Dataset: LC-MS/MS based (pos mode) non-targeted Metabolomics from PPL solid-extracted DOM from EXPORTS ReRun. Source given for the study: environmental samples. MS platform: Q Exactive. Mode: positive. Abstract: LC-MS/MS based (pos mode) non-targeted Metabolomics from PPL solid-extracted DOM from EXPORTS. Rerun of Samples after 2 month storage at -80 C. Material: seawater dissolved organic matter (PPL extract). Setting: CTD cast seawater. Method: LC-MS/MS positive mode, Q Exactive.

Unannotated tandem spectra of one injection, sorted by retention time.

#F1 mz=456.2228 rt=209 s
strong (>30%): 74.0971
medium (5-30%): 57.0706
weak (<5%): 385.1304 383.1516 375.1462 347.1013 339.9399 329.1015 315.1238 311.1277 199.1138 122.0235 55.0737

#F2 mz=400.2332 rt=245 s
strong (>30%): 74.0971
medium (5-30%): 57.0706
weak (<5%): 365.1209 347.1104 337.1265 323.1137 319.1546 319.1175 273.1126 231.1017 229.1228 215.1065 101.0601 87.0447

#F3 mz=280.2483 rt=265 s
strong (>30%): 234.1122 74.0970
medium (5-30%): 262.1449 262.1079 220.1324 220.0977 206.1170 190.1220 189.1150 188.1071 174.0911 57.0706
weak (<5%): 124.0762 107.0857

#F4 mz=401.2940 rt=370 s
strong (>30%): 74.0970
medium (5-30%): 183.1626
weak (<5%): 355.1912 309.1855 309.1488 295.1317 239.1422 197.0966 183.1172 147.1853 119.0856 95.0496 93.0701 57.0705

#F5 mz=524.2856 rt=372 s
strong (>30%): 74.0971
medium (5-30%): 218.0642 57.0706
weak (<5%): 303.3211

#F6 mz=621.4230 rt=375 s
strong (>30%): 183.1624 74.0971
medium (5-30%): 303.3294 185.1591 147.1858
weak (<5%): 253.2911 186.0473 109.0649 75.1002 57.0705

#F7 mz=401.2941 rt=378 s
strong (>30%): 74.0971
medium (5-30%): 217.9171 183.1621
weak (<5%): 383.1880 337.1811 295.1363 291.1392 267.1393 221.1332 217.9430 197.1324 157.1013 147.1853 135.0805

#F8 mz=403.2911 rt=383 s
strong (>30%): 74.0971
medium (5-30%): 357.1691 339.1592 217.9252 183.1624
weak (<5%): 385.2080 311.1651 297.1496 283.1342 209.1318 185.1608 183.1164 135.0805 57.0705

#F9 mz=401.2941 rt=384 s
strong (>30%): 74.0970
medium (5-30%): 303.3281 217.9556 217.9289 183.1622 147.1851
weak (<5%): 355.1916 337.1796 323.1636 199.1111 159.0797 157.1008 107.0857 93.0701

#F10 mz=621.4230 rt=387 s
strong (>30%): 183.1624 74.0971
medium (5-30%): 218.9285 185.1595 147.1854
weak (<5%): 259.9803 218.9026 123.0816 90.9944 57.0707

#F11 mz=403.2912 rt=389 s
strong (>30%): 74.0971
medium (5-30%): 385.1650 217.8478
weak (<5%): 357.1679 297.1492 293.1521 195.1176 185.1597 183.1623 171.1165 161.0968 145.1008 133.1015 93.0704

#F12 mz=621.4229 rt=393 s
strong (>30%): 183.1624 74.0971
medium (5-30%): 185.1592 147.1860
weak (<5%): 467.3145 72.0574

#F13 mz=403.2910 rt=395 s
strong (>30%): 74.0971
medium (5-30%): 217.8540 183.1625
weak (<5%): 339.1575 279.1376 211.1101 185.1591 183.1164 159.1164 157.1008 147.1852 121.1011 107.0853 57.0706

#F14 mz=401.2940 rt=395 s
strong (>30%): 74.0970
medium (5-30%): 183.1623
weak (<5%): 295.1689 295.1320 197.1317 193.1023 149.0952 147.1861 145.1013 121.1015 119.0859 107.0859 105.0701 57.0705

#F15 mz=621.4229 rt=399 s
strong (>30%): 183.1624 74.0971
medium (5-30%): 217.7470 185.1596 147.1854
weak (<5%): 462.2046 303.3337 109.0655 101.0396 75.1002 57.0706

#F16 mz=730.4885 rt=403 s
strong (>30%): 183.1624 74.0971
medium (5-30%): 218.2218 218.1964 185.1595 147.1854
weak (<5%): 401.2945 294.2252 292.2278 118.8566 114.0953 114.0863

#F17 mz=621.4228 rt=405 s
strong (>30%): 183.1622 74.0970
medium (5-30%): 185.1592 147.1860
weak (<5%): 468.9537 355.7744 303.3217 277.7005 255.3196 230.8148 190.9477 130.1540

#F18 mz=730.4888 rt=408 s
strong (>30%): 183.1624 74.0970
medium (5-30%): 218.0997 185.1588 147.1851
weak (<5%): 665.1284 509.8708 403.2971 401.2920 303.3201 292.2281 196.1029 74.0464 57.0705

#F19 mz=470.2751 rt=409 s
strong (>30%): 230.9414 74.0971
medium (5-30%): 220.9458 218.0769 218.0513 216.9387 94.0418 57.0706
weak (<5%): 150.0296 114.0917 90.0342 79.0186 70.9221 52.0314

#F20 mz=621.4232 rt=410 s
strong (>30%): 183.1623 74.0970
medium (5-30%): 185.1590 147.1858
weak (<5%): 303.3131 152.0008 128.9402 56.0496

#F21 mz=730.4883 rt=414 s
strong (>30%): 183.1624 74.0970
medium (5-30%): 218.0930 185.1595 147.1855
weak (<5%): 473.1089 417.4279 320.0469 303.3295 292.2270 237.2438 185.1786 149.9906 57.0705

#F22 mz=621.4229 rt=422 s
strong (>30%): 183.1623 74.0970
medium (5-30%): 185.1585 147.1855
weak (<5%): 584.0787 535.1761 531.7382 232.9019 57.0705 50.9322

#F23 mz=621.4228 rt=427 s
strong (>30%): 183.1623 74.0971
medium (5-30%): 185.1594 147.1855
weak (<5%): 556.4738 353.2783 332.2600 224.9980 107.0046 57.0705

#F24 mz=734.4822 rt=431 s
strong (>30%): 185.1592 183.1624 74.0970
medium (5-30%): 147.1858
weak (<5%): 454.4838 375.4163 300.2730 294.2216 246.0795 57.0704

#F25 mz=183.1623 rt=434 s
strong (>30%): 113.9640 74.0971
medium (5-30%): 177.9566 168.0932 159.9689 155.9746 155.0853 141.9592 131.9744 90.9483 72.9377 57.0706 56.9429
weak (<5%): 98.9848

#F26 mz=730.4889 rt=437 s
strong (>30%): 183.1623 74.0970
medium (5-30%): 218.0872 185.1593 147.1857
weak (<5%): 552.7578 434.3008 403.2920 401.2929 303.3447 303.3089 294.2249 292.2282 218.1127

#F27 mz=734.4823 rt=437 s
strong (>30%): 185.1593 183.1627 74.0970
medium (5-30%): 147.1853
weak (<5%): 405.2921 339.0591 294.2264 67.0483

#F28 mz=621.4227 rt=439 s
strong (>30%): 183.1622 74.0970
medium (5-30%): 185.1594 147.1855
weak (<5%): 359.8194 220.1083 185.8258 75.1001 57.0707 54.9263

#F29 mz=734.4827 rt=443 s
strong (>30%): 185.1594 183.1625 74.0970
medium (5-30%): 147.1855
weak (<5%): 73.9625 72.0542 63.0411

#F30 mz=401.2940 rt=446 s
strong (>30%): 74.0970
medium (5-30%): 183.1625 147.1854
weak (<5%): 355.0834 303.3336 251.1797 219.0606 171.1153 159.0803 145.1008 143.0865 131.0860 75.1005 57.0706

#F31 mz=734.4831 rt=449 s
strong (>30%): 185.1594 183.1624 74.0971
medium (5-30%): 220.0578 147.1855
weak (<5%): 229.2050 184.1658 90.9330 75.1004 67.0378 51.9688

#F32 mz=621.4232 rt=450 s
strong (>30%): 183.1623 74.0971
medium (5-30%): 185.1598 147.1859
weak (<5%): 184.1651 142.0873 75.1002 57.0706

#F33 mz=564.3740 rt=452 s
strong (>30%): 74.0970
medium (5-30%): 564.3821 217.9838 57.0706
weak (<5%): 537.2800 515.7227 408.8107 305.0225 75.1000 56.9657

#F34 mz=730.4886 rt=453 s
strong (>30%): 183.1623 74.0970
medium (5-30%): 218.0654 185.1594 147.1856
weak (<5%): 403.2906 401.2975 294.2252 292.2276 284.7287 267.1811 218.0404 184.1655 142.9042

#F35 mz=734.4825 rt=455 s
strong (>30%): 185.1595 183.1623 74.0971
medium (5-30%): 217.8688 147.1861
weak (<5%): 303.3417 294.2261 226.9193 217.8434 184.1660 72.0133 57.0707

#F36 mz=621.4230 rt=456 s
strong (>30%): 183.1624 74.0971
medium (5-30%): 185.1592 147.1857
weak (<5%): 591.2501 407.2311 317.0909 219.8367 132.0910 57.0708

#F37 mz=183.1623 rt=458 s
strong (>30%): 113.9639 74.0971
medium (5-30%): 159.9694 155.9743 141.9581 131.9742 90.9479 72.9378 57.0706 56.9428
weak (<5%): 177.9568 168.0930 98.9845 95.0858

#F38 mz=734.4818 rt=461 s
strong (>30%): 185.1593 183.1624 74.0970
medium (5-30%): 147.1852
weak (<5%): 645.1069 433.4580 303.3342 184.1655 136.1357 75.1003 57.0705

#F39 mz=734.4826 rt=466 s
strong (>30%): 185.1592 183.1626 74.0971
medium (5-30%): 217.9684 217.9417 147.1857
weak (<5%): 572.5355 462.9931 303.3371 294.2225 204.1116 184.1652 59.0499 57.0706

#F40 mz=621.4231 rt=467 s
strong (>30%): 183.1624 74.0970
medium (5-30%): 217.8547 185.1591 147.1858
weak (<5%): 303.3416 134.9599 107.9767 57.0707

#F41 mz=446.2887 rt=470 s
strong (>30%): 74.0971
medium (5-30%): 241.0838 57.0706
weak (<5%): 131.0453 101.0965 61.9401

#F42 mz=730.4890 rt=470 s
strong (>30%): 183.1624 74.0971
medium (5-30%): 185.1595 147.1856
weak (<5%): 403.2900 401.2930 294.2246 292.2303 263.9348 232.0761 221.8809 201.7837 144.8879 87.1112

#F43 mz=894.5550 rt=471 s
strong (>30%): 185.1594 183.1623 74.0971
medium (5-30%): 403.2910 401.2905 294.2244 184.1660 147.1856 107.9691

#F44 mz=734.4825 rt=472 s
strong (>30%): 185.1596 183.1623 74.0971
medium (5-30%): 219.0963 147.1859
weak (<5%): 333.1309 294.2267 219.1223 184.1648 152.1673 109.9108

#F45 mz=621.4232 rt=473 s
strong (>30%): 183.1623 74.0971
medium (5-30%): 185.1595 147.1856
weak (<5%): 578.7971 434.0086 303.3404 233.1086 195.0988 81.8878 75.1004 57.0705

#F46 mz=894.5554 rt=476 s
strong (>30%): 185.1599 183.1622 74.0970
medium (5-30%): 403.2916 401.2961 303.3321 250.2652 220.0923 220.0680 165.0121 147.1857 70.8928

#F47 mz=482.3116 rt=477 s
strong (>30%): 74.0970
medium (5-30%): 57.0705
weak (<5%): 265.3330 248.1989

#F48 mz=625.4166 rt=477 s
strong (>30%): 185.1593 74.0970
medium (5-30%): 498.7057 183.1628 147.1849
weak (<5%): 504.3774 493.1888 196.2412 78.8820 74.0300 57.0706

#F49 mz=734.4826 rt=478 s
strong (>30%): 185.1594 183.1621 74.0970
medium (5-30%): 219.1082 147.1859
weak (<5%): 411.8499 303.3196 294.2240 184.1648 93.9115 75.1004 57.0708

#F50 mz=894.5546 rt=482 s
strong (>30%): 185.1598 183.1622 74.0970
medium (5-30%): 591.3422 403.2905 401.2914 345.6879 340.9426 292.2283 219.8341 219.8076 147.1857
weak (<5%): 481.2748 427.4208

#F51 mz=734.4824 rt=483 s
strong (>30%): 185.1597 183.1624 74.0970
medium (5-30%): 303.3338 216.9914 216.9661 147.1859
weak (<5%): 423.8384 403.2905 272.2050 181.8167 130.1653 105.9803

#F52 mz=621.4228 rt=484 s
strong (>30%): 183.1623 74.0971
medium (5-30%): 218.1306 185.1595 147.1857
weak (<5%): 545.2743 303.3486 145.0165 114.1505 106.0001 75.1005 57.0708

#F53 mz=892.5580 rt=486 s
strong (>30%): 183.1623 74.0970
medium (5-30%): 861.1055 403.2891 401.2937 393.7676 292.2279 185.1586 147.1853
weak (<5%): 391.0213 307.7206 122.1235

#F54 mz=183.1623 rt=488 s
strong (>30%): 113.9640 74.0971
medium (5-30%): 159.9695 155.9742 141.9584 131.9742 90.9478 72.9378 57.0706 56.9428
weak (<5%): 177.9556 159.9453 137.0014 95.0857

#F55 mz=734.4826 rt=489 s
strong (>30%): 185.1593 183.1623 74.0970
medium (5-30%): 147.1855
weak (<5%): 311.0514 222.0448 184.1654 75.1002 57.0705

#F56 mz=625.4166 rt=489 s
strong (>30%): 74.0970
medium (5-30%): 185.1595 183.1624 147.1856
weak (<5%): 431.4253 360.7907 110.9297 57.0706

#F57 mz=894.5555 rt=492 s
strong (>30%): 183.1623 74.0971
medium (5-30%): 678.2227 505.7257 405.2887 403.2923 401.2932 294.2264 292.2287 185.1593 147.1854
weak (<5%): 181.1912

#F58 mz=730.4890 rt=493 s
strong (>30%): 183.1624 74.0971
medium (5-30%): 185.1591 147.1858
weak (<5%): 403.2904 401.2939 294.2254 292.2297

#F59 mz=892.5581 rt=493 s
strong (>30%): 183.1624 74.0971
medium (5-30%): 885.3752 819.0524 561.7108 403.2908 401.2946 346.6519 292.2277 227.0696 222.9794 222.9598 185.1585 147.1856

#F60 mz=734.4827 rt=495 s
strong (>30%): 185.1596 183.1624 74.0971
medium (5-30%): 147.1861
weak (<5%): 503.4206 294.2258 222.0560

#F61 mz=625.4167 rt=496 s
strong (>30%): 185.1592 74.0971
medium (5-30%): 183.1629 147.1858
weak (<5%): 452.9090 334.1989 223.9104 75.1003 72.0114

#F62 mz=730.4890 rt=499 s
strong (>30%): 183.1624 74.0971
medium (5-30%): 185.1594 147.1857
weak (<5%): 403.2908 401.2937 361.2733 303.3414 294.2249 292.2289 191.8963 184.1652 183.1891 57.0706

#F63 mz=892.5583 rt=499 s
strong (>30%): 183.1624 74.0971
medium (5-30%): 403.2881 401.2928 303.3391 265.1333 229.0934 185.1584 147.1857

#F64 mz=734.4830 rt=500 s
strong (>30%): 185.1592 183.1623 74.0971
medium (5-30%): 222.0526 147.1856
weak (<5%): 575.9679 406.1730 294.2244 276.0855 186.1644 184.1653 168.1936 57.0706

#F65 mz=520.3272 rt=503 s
strong (>30%): 74.0970
medium (5-30%): 220.1714 57.0707
weak (<5%): 440.2542 313.2677 154.8447 89.9223

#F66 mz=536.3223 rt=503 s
strong (>30%): 74.0971
medium (5-30%): 303.3308 57.0704
weak (<5%): 290.9520

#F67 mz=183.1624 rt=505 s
strong (>30%): 74.0971
medium (5-30%): 159.9693 155.9745 131.9742 113.9639 90.9480 72.9378 57.0707
weak (<5%): 168.0934 155.0854 141.9591 102.9486 95.0857 56.9429

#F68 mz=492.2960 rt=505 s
strong (>30%): 74.0971
medium (5-30%): 303.3361 57.0706
weak (<5%): 464.6921 410.0785 230.7509 135.0057 105.0610 100.9987

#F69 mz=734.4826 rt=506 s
strong (>30%): 185.1592 183.1623 74.0971
medium (5-30%): 222.0444 147.1859
weak (<5%): 303.3307 228.0728 184.1655 100.0216 88.0444 75.1002 75.0775

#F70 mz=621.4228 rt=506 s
strong (>30%): 183.1624 74.0970
medium (5-30%): 185.1594 147.1856
weak (<5%): 621.4222 303.3486 225.2771 115.0166 57.0707

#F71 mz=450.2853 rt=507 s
strong (>30%): 74.0970
medium (5-30%): 57.0706
weak (<5%): 278.2584 97.9097

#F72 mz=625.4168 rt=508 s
strong (>30%): 185.1593 74.0970
medium (5-30%): 220.2370 183.1618 147.1857
weak (<5%): 303.3394 184.1655 156.1875 103.0375 83.9949 75.1004 68.0244

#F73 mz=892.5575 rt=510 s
strong (>30%): 183.1622 74.0970
medium (5-30%): 403.2892 401.2945 185.1593 147.1854
weak (<5%): 561.7936 446.3575 285.2636 137.9268

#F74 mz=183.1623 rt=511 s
strong (>30%): 113.9640 74.0970
medium (5-30%): 159.9696 155.9742 141.9584 131.9743 90.9481 72.9377 57.0706
weak (<5%): 177.9565 168.0930 98.9843 95.0858 56.9428

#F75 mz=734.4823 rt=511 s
strong (>30%): 185.1594 183.1622 74.0970
medium (5-30%): 147.1852
weak (<5%): 294.2257 274.2547 184.1653

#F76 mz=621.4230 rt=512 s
strong (>30%): 183.1624 74.0971
medium (5-30%): 185.1592 147.1857
weak (<5%): 621.4181 435.2173 225.2817 57.0707

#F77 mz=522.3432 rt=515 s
strong (>30%): 74.0971
medium (5-30%): 522.3399 303.3336 218.0810 57.0706
weak (<5%): 263.1563 251.0250 95.0864 57.0340

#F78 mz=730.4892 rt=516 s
strong (>30%): 183.1624 74.0971
medium (5-30%): 185.1592 147.1857
weak (<5%): 403.2921 401.2949 303.3207 294.2271 292.2283 57.0706

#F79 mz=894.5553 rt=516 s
strong (>30%): 183.1624 74.0970
medium (5-30%): 405.2884 403.2912 401.2932 292.2282 222.1365 222.1150 185.1591 147.1857
weak (<5%): 657.4622 626.9766 427.7542 254.7523

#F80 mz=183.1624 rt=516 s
strong (>30%): 113.9640 74.0971
medium (5-30%): 159.9692 155.9751 141.9588 131.9744 90.9482 72.9377 57.0706 56.9430
weak (<5%): 168.0932 155.0857 148.9772 109.1016

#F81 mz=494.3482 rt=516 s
strong (>30%): 494.3486 74.0971
medium (5-30%): 57.0705
weak (<5%): 347.6505 156.0180

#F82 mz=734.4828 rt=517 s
strong (>30%): 185.1593 183.1622 74.0971
medium (5-30%): 294.2249 147.1855
weak (<5%): 656.6789 349.1865 303.3192 207.9063 184.1668 171.1383 170.9931 78.0361

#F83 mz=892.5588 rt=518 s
strong (>30%): 183.1624 74.0972
medium (5-30%): 403.2901 401.2931 292.2292 217.9964 217.9697 185.1592 147.1857
weak (<5%): 739.5065 446.9569 431.2137 303.3466 278.3323

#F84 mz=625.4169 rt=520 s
strong (>30%): 74.0971
medium (5-30%): 303.3279 185.1593 183.1620 147.1859 75.1002
weak (<5%): 569.5933 406.3676 348.7055 256.9736 83.9320

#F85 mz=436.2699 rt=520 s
strong (>30%): 74.0971
medium (5-30%): 303.3353 217.7678 57.0706

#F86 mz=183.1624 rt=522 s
strong (>30%): 113.9641 74.0971
medium (5-30%): 159.9693 155.9752 131.9743 72.9379 57.0707
weak (<5%): 177.9574 141.9590 137.0024 102.9487 97.9692 95.0862 56.9430

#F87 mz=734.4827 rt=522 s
strong (>30%): 185.1593 183.1624 74.0971
medium (5-30%): 147.1861
weak (<5%): 667.2689 499.5041 493.8936 453.3001 294.2238 185.1904 184.1646 127.9965 75.9603 75.1002

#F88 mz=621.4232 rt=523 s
strong (>30%): 183.1624 74.0971
medium (5-30%): 185.1596 147.1856
weak (<5%): 303.3452 303.3094 57.0708

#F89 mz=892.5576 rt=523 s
strong (>30%): 183.1624 74.0972
medium (5-30%): 403.2904 401.2943 292.2270 219.1164 219.0898 185.1599 147.1855
weak (<5%): 354.8252 303.3448 203.9393 122.9899 74.9931

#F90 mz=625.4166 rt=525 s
strong (>30%): 185.1591 74.0971
medium (5-30%): 217.9861 217.9592 183.1623 147.1860

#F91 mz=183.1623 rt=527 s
strong (>30%): 113.9640 74.0971
medium (5-30%): 159.9691 131.9745 90.9481 72.9378 57.0706
weak (<5%): 155.9752 141.9592 137.0020 118.9913 95.0862 81.0704 56.9429
